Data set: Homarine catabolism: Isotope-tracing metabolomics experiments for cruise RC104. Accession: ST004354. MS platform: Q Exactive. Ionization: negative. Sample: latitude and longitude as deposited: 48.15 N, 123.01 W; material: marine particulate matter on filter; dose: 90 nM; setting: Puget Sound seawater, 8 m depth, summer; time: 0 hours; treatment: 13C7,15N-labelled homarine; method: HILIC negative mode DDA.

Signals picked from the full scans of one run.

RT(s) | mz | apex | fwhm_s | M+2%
1329 | 180.040 | 1.4e4 | 20 | -
1331 | 211.279 | 4.0e4 | 12 | -
1331 | 61.036 | 3.4e4 | 16 | -
1331 | 272.924 | 3.4e4 | 58 | -
1331 | 240.934 | 1.6e4 | 9 | -
1331 | 105.935 | 1.4e4 | 55 | -
1332 | 135.030 | 4.8e4 | 27 | -
1332 | 225.089 | 2.2e4 | 67 | -
1332 | 185.046 | 2.0e4 | 31 | -
1332 | 196.062 | 1.9e4 | 53 | -
1332 | 200.057 | 1.8e4 | 62 | -
1332 | 127.014 | 1.7e4 | 40 | -
1332 | 199.073 | 1.4e4 | 34 | -
1332 | 93.044 | 1.3e4 | 17 | -
1333 | 61.016 | 4.6e4 | 24 | -
1333 | 199.062 | 2.2e4 | 16 | -
1333 | 229.084 | 1.8e4 | 22 | -
1333 | 164.065 | 1.8e4 | 25 | -
1333 | 194.056 | 1.6e4 | 45 | -
1335 | 188.954 | 2.9e4 | 85 | -
1335 | 199.170 | 1.3e4 | 10 | -
1335 | 319.885 | 1.2e4 | 11 | -
1336 | 184.007 | 1.9e4 | 28 | -
1336 | 319.387 | 1.6e4 | 16 | -
1336 | 114.055 | 1.4e4 | 23 | -
1337 | 163.050 | 1.3e4 | 13 | -
1338 | 208.949 | 3.2e4 | 9 | -
1338 | 238.948 | 2.1e4 | 44 | -
1338 | 220.083 | 1.5e4 | 15 | -
1341 | 215.093 | 1.6e4 | 11 | -
1342 | 157.011 | 1.5e4 | 8 | -
1342 | 200.953 | 1.2e4 | 12 | -
1344 | 143.045 | 1.6e4 | 5 | -
1344 | 124.039 | 1.6e4 | 31 | -
1344 | 166.952 | 1.5e4 | 16 | -
1344 | 96.032 | 1.5e4 | 26 | -
1344 | 92.013 | 1.5e4 | 47 | -
1345 | 250.963 | 1.2e4 | 13 | -
1346 | 220.944 | 2.2e4 | 25 | -
1346 | 274.909 | 1.8e4 | 20 | -
1346 | 212.025 | 1.7e4 | 33 | -
1346 | 61.036 | 1.5e4 | 8 | -
1346 | 311.897 | 1.2e4 | 21 | -
1348 | 173.977 | 2.9e4 | 50 | -
1348 | 61.002 | 2.6e4 | 10 | -
1348 | 154.980 | 1.7e4 | 10 | -
1348 | 310.897 | 1.7e4 | 13 | -
1349 | 253.924 | 1.7e4 | 52 | -
1349 | 275.945 | 1.3e4 | 18 | -
1349 | 112.998 | 1.2e4 | 29 | -
1349 | 167.045 | 1.2e4 | 13 | -
1350 | 61.115 | 6.4e4 | 10 | -
1350 | 264.910 | 1.4e4 | 8 | -
1352 | 208.949 | 3.6e4 | 13 | -
1353 | 112.003 | 2.2e4 | 9 | -
1353 | 262.413 | 2.0e4 | 12 | -
1353 | 100.998 | 1.2e4 | 12 | -
1354 | 61.017 | 5.3e4 | 9 | -
1354 | 263.911 | 3.1e4 | 25 | -
1354 | 208.941 | 1.3e4 | 16 | -
1357 | 164.057 | 1.2e4 | 9 | -
1358 | 155.035 | 1.4e4 | 33 | -
1358 | 121.003 | 1.4e4 | 21 | -
1359 | 241.923 | 3.0e4 | 39 | -
1359 | 264.412 | 1.9e4 | 10 | -
1359 | 340.916 | 1.3e4 | 24 | -
1361 | 212.018 | 3.0e4 | 12 | -
1362 | 143.035 | 2.6e4 | 29 | -
1362 | 174.078 | 2.6e4 | 16 | -
1362 | 185.046 | 2.3e4 | 11 | -
1362 | 157.011 | 2.1e4 | 9 | -
1362 | 123.066 | 2.1e4 | 10 | -
1362 | 255.100 | 1.5e4 | 12 | -
1362 | 212.876 | 1.4e4 | 5 | -
1362 | 164.065 | 1.3e4 | 8 | -
1362 | 221.067 | 1.2e4 | 12 | -
1362 | 149.082 | 1.2e4 | 13 | -
1364 | 61.017 | 8.6e4 | 17 | -
1364 | 168.077 | 2.5e4 | 12 | -
1364 | 211.073 | 1.6e4 | 7 | -
1364 | 230.068 | 1.6e4 | 7 | -
1364 | 194.056 | 1.3e4 | 17 | -
1364 | 290.922 | 1.2e4 | 20 | -
1365 | 61.014 | 2.3e4 | 32 | -
1365 | 121.059 | 1.8e4 | 27 | -
1365 | 146.046 | 1.5e4 | 15 | -
1365 | 249.966 | 1.3e4 | 18 | -
1365 | 178.072 | 1.2e4 | 9 | -
1367 | 264.911 | 1.9e4 | 11 | -
1369 | 264.412 | 2.5e4 | 22 | -
1370 | 208.949 | 3.1e4 | 17 | -
1370 | 165.066 | 1.3e4 | 10 | -
1371 | 192.976 | 1.3e4 | 8 | -
1372 | 228.069 | 2.3e4 | 37 | -
1372 | 80.011 | 1.9e4 | 22 | -
1372 | 82.048 | 1.2e4 | 17 | -
1375 | 207.952 | 4.0e4 | 31 | -
1375 | 211.279 | 3.8e4 | 23 | -
1375 | 61.036 | 2.3e4 | 16 | -
1375 | 240.089 | 1.9e4 | 19 | -
